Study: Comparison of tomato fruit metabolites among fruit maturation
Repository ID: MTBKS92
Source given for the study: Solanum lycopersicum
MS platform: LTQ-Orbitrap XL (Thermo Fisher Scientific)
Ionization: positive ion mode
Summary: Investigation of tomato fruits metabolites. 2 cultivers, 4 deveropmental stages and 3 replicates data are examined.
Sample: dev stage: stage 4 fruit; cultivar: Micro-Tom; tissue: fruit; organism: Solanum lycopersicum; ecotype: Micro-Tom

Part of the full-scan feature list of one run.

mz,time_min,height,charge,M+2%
185.081,12.57,6.0e4,-,-
216.087,12.57,5.5e4,-,-
191.039,12.57,5.3e4,-,-
242.102,12.57,5.3e4,-,-
226.107,12.57,5.1e4,-,-
193.050,12.57,4.7e4,-,-
139.039,12.57,4.7e4,-,-
367.082,12.57,4.3e4,-,-
239.091,12.57,4.0e4,-,-
244.097,12.57,3.9e4,-,-
196.060,12.57,3.9e4,-,-
201.076,12.60,1.9e5,-,-
109.028,12.60,1.6e5,-,-
224.055,12.60,1.3e5,-,-
238.107,12.60,9.0e4,-,-
255.086,12.60,8.8e4,-,-
255.106,12.60,7.9e4,-,-
223.060,12.60,7.4e4,-,-
405.098,12.60,7.3e4,-,-
225.035,12.60,6.3e4,-,-
219.076,12.60,5.9e4,-,-
220.060,12.60,5.8e4,-,-
141.055,12.60,5.6e4,-,-
601.174,12.60,5.5e4,-,-
147.065,12.60,5.0e4,-,-
203.053,12.60,4.7e4,-,-
256.118,12.60,4.5e4,-,-
220.097,12.60,4.2e4,-,-
114.055,12.60,3.9e4,-,-
640.245,12.62,2.4e5,1,-
384.223,12.62,1.3e5,1,-
229.143,12.62,9.5e4,-,-
427.144,12.62,7.8e4,-,-
652.281,12.62,3.9e4,-,-
336.155,12.65,1.1e5,2,-
382.207,12.65,7.6e4,-,-
205.143,12.65,7.4e4,-,-
326.181,12.65,6.5e4,-,-
373.113,12.65,5.8e4,-,-
340.196,12.65,5.0e4,-,-
265.092,12.65,4.5e4,-,-
671.303,12.65,3.9e4,-,-
355.102,12.67,4.3e4,-,-
309.154,12.67,4.0e4,-,-
408.223,12.70,1.2e5,-,-
390.139,12.70,5.7e4,-,-
208.097,12.72,7.6e4,-,-
211.060,12.72,6.3e4,-,-
228.087,12.72,4.1e4,-,-
115.039,12.75,3.1e5,-,-
102.055,12.75,2.6e5,-,-
212.092,12.75,2.4e5,-,-
128.071,12.75,2.3e5,-,-
126.055,12.75,2.2e5,-,-
206.081,12.75,2.2e5,-,-
129.055,12.75,2.1e5,-,-
186.076,12.75,1.6e5,-,-
238.071,12.75,1.4e5,-,-
536.197,12.75,1.3e5,-,-
170.081,12.75,1.2e5,-,-
183.065,12.75,1.2e5,-,-
224.092,12.75,1.1e5,-,-
289.092,12.75,1.1e5,-,-
192.066,12.75,1.0e5,-,-
200.044,12.75,1.0e5,-,-
237.076,12.75,9.7e4,-,-
168.066,12.75,9.4e4,-,-
214.107,12.75,9.3e4,-,-
273.076,12.75,9.2e4,-,-
113.023,12.75,9.1e4,-,-
241.071,12.75,8.7e4,-,-
205.071,12.75,8.5e4,-,-
181.071,12.75,8.3e4,-,-
200.092,12.75,8.0e4,-,-
158.081,12.75,7.8e4,-,-
259.081,12.75,7.7e4,-,-
213.076,12.75,7.3e4,-,-
235.060,12.75,7.2e4,-,-
198.076,12.75,7.2e4,-,-
116.071,12.75,7.1e4,-,-
104.071,12.75,7.0e4,-,-
272.113,12.75,6.5e4,-,-
229.071,12.75,6.3e4,-,-
174.076,12.75,6.3e4,-,-
169.050,12.75,6.1e4,-,-
219.086,12.75,6.0e4,-,-
270.097,12.75,5.7e4,-,-
199.060,12.75,5.7e4,-,-
167.070,12.75,5.6e4,-,-
151.039,12.75,5.6e4,-,-
234.076,12.75,5.6e4,-,-
136.062,12.75,5.4e4,-,-
209.081,12.75,5.0e4,-,-
156.066,12.75,4.8e4,-,-
273.097,12.75,4.3e4,-,-
280.118,12.75,4.2e4,-,-
219.065,12.75,4.2e4,-,-
327.490,12.75,4.1e4,-,-
153.055,12.77,3.0e5,1,-
469.132,12.77,2.0e5,1,-
492.207,12.77,1.3e5,1,-
199.157,12.77,6.7e4,-,-
315.107,12.77,6.0e4,-,-
448.181,12.77,5.8e4,-,-
516.229,12.77,4.6e4,-,-
285.097,12.79,1.7e5,-,-
447.150,12.79,1.4e5,-,-
442.192,12.79,1.0e5,-,-
665.292,12.79,6.0e4,-,-
556.148,12.82,1.5e5,1,-
202.123,12.82,1.3e5,-,-
407.155,12.82,3.9e4,-,-
448.145,12.84,8.7e4,-,-
131.049,12.87,7.8e4,-,-
549.254,12.87,4.1e4,-,-
367.233,12.87,4.1e4,-,-
512.270,12.89,3.0e5,1,-
526.249,12.89,2.9e5,1,-
252.087,12.89,1.2e5,-,-
542.244,12.89,8.1e4,-,-
419.191,12.89,7.4e4,-,-
347.170,12.89,6.5e4,-,-
525.218,12.92,1.2e5,1,-
153.127,12.92,9.4e4,-,-
201.112,12.92,8.6e4,-,-
437.202,12.92,7.7e4,-,-
363.165,12.92,6.2e4,-,-
675.320,12.94,3.4e5,1,-
201.008,12.94,1.8e5,-,-
692.346,12.94,9.0e4,1,-
528.265,12.97,1.3e5,1,-
125.986,12.97,5.7e4,-,-
384.223,12.99,9.7e4,-,-
503.224,12.99,8.5e4,-,-
478.192,12.99,5.8e4,-,-
205.143,12.99,5.2e4,-,-
188.128,12.99,4.4e4,-,-
111.080,12.99,4.0e4,-,-
578.227,12.99,3.9e4,-,-
235.184,13.05,6.1e4,-,-
540.229,13.08,1.2e5,1,-
548.234,13.10,2.3e5,1,-
339.107,13.10,2.2e5,1,-
513.197,13.10,6.7e4,-,-
462.233,13.10,5.9e4,-,-
235.175,13.10,5.7e4,-,-
147.044,13.10,5.5e4,-,-
235.176,13.13,9.4e4,-,-
235.186,13.13,8.2e4,-,-
179.070,13.13,6.3e4,-,-
378.026,13.13,5.2e4,-,-
332.207,13.13,5.2e4,-,-
239.091,13.13,4.1e4,-,-
282.021,13.15,2.2e5,-,-
284.018,13.15,2.1e5,-,-
197.081,13.15,1.5e5,-,-
118.086,13.15,1.3e5,-,-
130.526,13.15,8.3e4,-,-
159.029,13.15,7.7e4,-,-
251.175,13.15,5.8e4,-,-
286.015,13.15,5.6e4,-,-
273.133,13.15,4.3e4,-,-
309.004,13.18,9.1e4,-,-
125.023,13.18,8.5e4,-,-
162.076,13.18,6.4e4,-,-
104.071,13.18,5.2e4,-,-
242.102,13.18,4.8e4,-,-
327.490,13.18,4.5e4,-,-
346.186,13.18,3.9e4,-,-
166.086,13.20,2.9e5,-,-
212.092,13.20,2.1e5,-,-
161.044,13.20,2.1e5,-,-
218.081,13.20,1.5e5,-,-
391.123,13.20,1.3e5,-,-
225.076,13.20,1.3e5,-,-
200.044,13.20,1.2e5,-,-
123.055,13.20,1.1e5,-,-
170.081,13.20,1.1e5,-,-
152.071,13.20,9.7e4,-,-
311.001,13.20,9.5e4,-,-
192.066,13.20,9.5e4,-,-
181.071,13.20,7.7e4,-,-
168.066,13.20,7.6e4,-,-
188.092,13.20,7.4e4,-,-
806.272,13.20,6.8e4,-,-
116.071,13.20,5.6e4,-,-
326.116,13.20,5.2e4,-,-
154.086,13.20,4.7e4,-,-
378.044,13.20,4.1e4,-,-
136.076,13.20,4.0e4,-,-
378.046,13.20,3.9e4,-,-
378.026,13.20,3.9e4,-,-
189.076,13.20,3.9e4,-,-
352.160,13.23,1.8e5,1,-
337.187,13.28,2.0e5,1,-
375.165,13.28,6.1e4,-,-
610.234,13.31,1.9e5,1,-
410.202,13.31,6.1e4,-,-
556.260,13.31,6.0e4,-,-
172.133,13.31,4.4e4,-,-
474.176,13.33,1.5e5,1,-
492.186,13.33,1.3e5,1,-
189.127,13.33,5.7e4,-,-
652.281,13.36,3.3e5,1,-
145.048,13.36,1.1e5,-,-
235.060,13.39,6.3e4,-,-
611.161,13.41,7.2e4,-,-
432.280,13.41,6.4e4,-,-
255.106,13.41,6.4e4,-,-
444.244,13.41,5.5e4,-,-
742.212,13.46,1.9e5,1,-
412.218,13.46,1.3e5,-,-
191.143,13.46,5.0e4,-,-
331.139,13.46,4.8e4,-,-
384.186,13.49,2.1e5,1,-
367.160,13.49,1.3e5,-,-
209.154,13.49,1.2e5,-,-
349.149,13.49,7.0e4,-,-
327.498,13.49,4.9e4,-,-
151.039,13.51,6.4e4,-,-
506.223,13.51,4.7e4,-,-
244.191,13.51,4.6e4,-,-
321.192,13.59,2.0e5,1,-
208.097,13.62,5.2e4,-,-
434.202,13.65,5.5e4,-,-
411.092,13.65,5.2e4,-,-
512.270,13.67,1.1e5,-,-
640.245,13.67,1.1e5,1,-
364.197,13.67,5.2e4,-,-
413.144,13.70,1.1e5,-,-
630.203,13.70,1.0e5,1,-
635.255,13.70,6.5e4,1,-
395.134,13.70,6.1e4,-,-
377.123,13.70,5.5e4,-,-
199.157,13.70,5.1e4,-,-
420.223,13.73,5.4e4,-,-
258.170,13.73,4.8e4,-,-
536.197,13.73,4.3e4,-,-
706.313,13.76,5.0e4,-,-
719.185,13.76,4.7e4,-,-
327.492,13.76,4.4e4,-,-
232.191,13.81,1.5e5,-,-
437.202,13.84,2.3e5,1,-
153.127,13.84,1.5e5,-,-
384.223,13.84,7.6e4,-,-
685.191,13.84,5.0e4,-,-
550.286,13.84,4.5e4,-,-
641.270,13.84,4.5e4,-,-
902.350,13.84,3.9e4,-,-
419.191,13.86,1.6e5,1,-
454.228,13.86,5.9e4,-,-
627.155,13.86,4.9e4,-,-
491.212,13.86,4.9e4,-,-
597.181,13.86,4.4e4,-,-
435.129,13.89,1.5e5,1,-
401.180,13.89,5.3e4,-,-
654.297,13.92,1.3e5,1,-
546.254,13.92,7.7e4,-,-
409.243,13.94,9.9e4,-,-
679.187,13.94,5.5e4,-,-
378.025,13.94,4.2e4,-,-
325.113,13.97,3.4e5,1,-
146.053,13.97,2.8e5,-,-
216.123,13.97,2.7e5,-,-
385.092,13.97,2.2e5,1,-
271.081,13.97,1.7e5,-,-
186.076,13.97,1.7e5,-,-
180.066,13.97,1.7e5,-,-
128.042,13.97,1.7e5,-,-
109.028,13.97,1.6e5,-,-
238.071,13.97,1.6e5,-,-
223.118,13.97,1.6e5,-,-
1020.319,13.97,1.5e5,1,-
273.076,13.97,1.5e5,1,-
253.071,13.97,1.5e5,-,-
237.087,13.97,1.4e5,-,-
414.045,13.97,1.4e5,-,-
182.081,13.97,1.3e5,-,-
289.092,13.97,1.3e5,-,-
224.055,13.97,1.2e5,-,-
243.086,13.97,1.2e5,-,-
207.065,13.97,1.0e5,-,-
144.066,13.97,1.0e5,-,-
290.076,13.97,9.8e4,-,-
213.076,13.97,8.3e4,-,-
117.055,13.97,8.3e4,-,-
206.045,13.97,7.9e4,-,-
405.098,13.97,7.8e4,-,-
113.023,13.97,7.8e4,-,-
237.076,13.97,7.7e4,-,-
172.097,13.97,7.6e4,-,-
841.240,13.97,7.6e4,1,-
1003.293,13.97,7.5e4,1,-
210.076,13.97,7.4e4,-,-
214.107,13.97,7.3e4,-,-
175.060,13.97,7.3e4,-,-
195.065,13.97,7.2e4,-,-
270.097,13.97,6.9e4,-,-
219.086,13.97,6.6e4,-,-
223.060,13.97,6.6e4,-,-
187.060,13.97,6.3e4,-,-
199.160,13.97,5.9e4,-,-
131.034,13.97,5.8e4,-,-
157.050,13.97,5.6e4,-,-
211.060,13.97,5.6e4,-,-
227.091,13.97,5.3e4,-,-
220.060,13.97,5.0e4,-,-
208.030,13.97,4.7e4,-,-
147.065,13.97,4.7e4,-,-
209.081,13.97,4.6e4,-,-
192.055,13.97,4.5e4,-,-
445.086,13.97,4.5e4,-,-
216.087,13.97,4.3e4,-,-
120.081,13.97,4.3e4,-,-
190.107,13.97,4.2e4,-,-
226.071,13.97,4.2e4,-,-
387.128,13.97,4.1e4,-,-
181.090,13.97,4.0e4,-,-
324.014,13.97,3.9e4,-,-
241.071,13.99,6.6e4,-,-
228.087,13.99,4.2e4,-,-
199.157,14.02,4.5e4,-,-
410.202,14.07,1.3e5,1,-
375.165,14.07,7.8e4,-,-
189.127,14.10,7.0e4,-,-
406.243,14.10,6.2e4,-,-
635.255,14.10,5.9e4,-,-
492.186,14.10,5.8e4,-,-
378.212,14.13,7.2e4,-,-
353.166,14.15,6.7e4,-,-
181.122,14.15,5.2e4,-,-
395.097,14.15,4.4e4,-,-
430.134,14.18,2.1e5,1,-
351.203,14.18,5.0e4,-,-
515.214,14.21,5.6e4,-,-
327.507,14.21,4.4e4,-,-
160.097,14.23,6.9e4,-,-
128.071,14.26,1.8e5,-,-
153.127,14.26,8.6e4,-,-
272.113,14.26,6.1e4,-,-
174.076,14.26,5.8e4,-,-
199.161,14.26,5.5e4,-,-
548.312,14.26,5.3e4,2,-
231.106,14.26,4.6e4,-,-
222.112,14.26,3.9e4,-,-
290.076,14.28,1.1e5,-,-
135.117,14.28,9.9e4,-,-
255.086,14.28,8.6e4,-,-
526.249,14.28,7.6e4,-,-
418.243,14.28,7.0e4,-,-
142.086,14.28,6.3e4,-,-
231.050,14.28,6.0e4,-,-
315.180,14.28,5.8e4,-,-
249.060,14.28,5.6e4,-,-
191.039,14.28,5.6e4,-,-
259.081,14.28,4.9e4,-,-
574.270,14.28,4.7e4,-,-
700.281,14.28,4.7e4,-,-
273.097,14.28,4.5e4,-,-
247.081,14.28,4.0e4,-,-
597.181,14.31,1.5e5,1,-
615.241,14.31,1.2e5,1,-
387.201,14.31,9.8e4,-,-
333.191,14.31,6.6e4,-,-
225.149,14.31,6.0e4,-,-
350.217,14.31,4.9e4,-,-
586.271,14.34,1.7e5,1,-
207.102,14.34,6.9e4,-,-
404.228,14.34,4.7e4,-,-
366.212,14.36,1.9e5,1,-
187.133,14.36,1.5e5,-,-
394.243,14.36,1.1e5,-,-
225.112,14.36,1.0e5,-,-
502.228,14.36,6.5e4,-,-
774.303,14.36,5.5e4,-,-
335.184,14.36,4.5e4,-,-
243.123,14.39,2.9e5,1,-
542.281,14.39,2.0e5,1,-
556.204,14.39,9.6e4,1,-
349.186,14.39,8.0e4,-,-
669.361,14.39,7.1e4,-,-
528.265,14.39,4.8e4,-,-
858.267,14.39,4.6e4,-,-
613.176,14.42,1.7e5,1,-
451.123,14.42,6.2e4,-,-
384.223,14.45,1.3e5,-,-
778.277,14.45,6.2e4,-,-
205.143,14.45,6.2e4,-,-
599.197,14.45,4.9e4,-,-
339.071,14.47,6.2e4,-,-
501.187,14.47,4.3e4,-,-
163.039,14.50,4.6e4,-,-
327.480,14.50,4.6e4,-,-
487.123,14.53,1.1e5,1,-
684.214,14.53,7.1e4,-,-
236.092,14.55,2.7e5,1,-
505.134,14.55,1.3e5,1,-
224.092,14.55,1.1e5,-,-
198.076,14.55,8.1e4,-,-
200.092,14.55,7.9e4,-,-
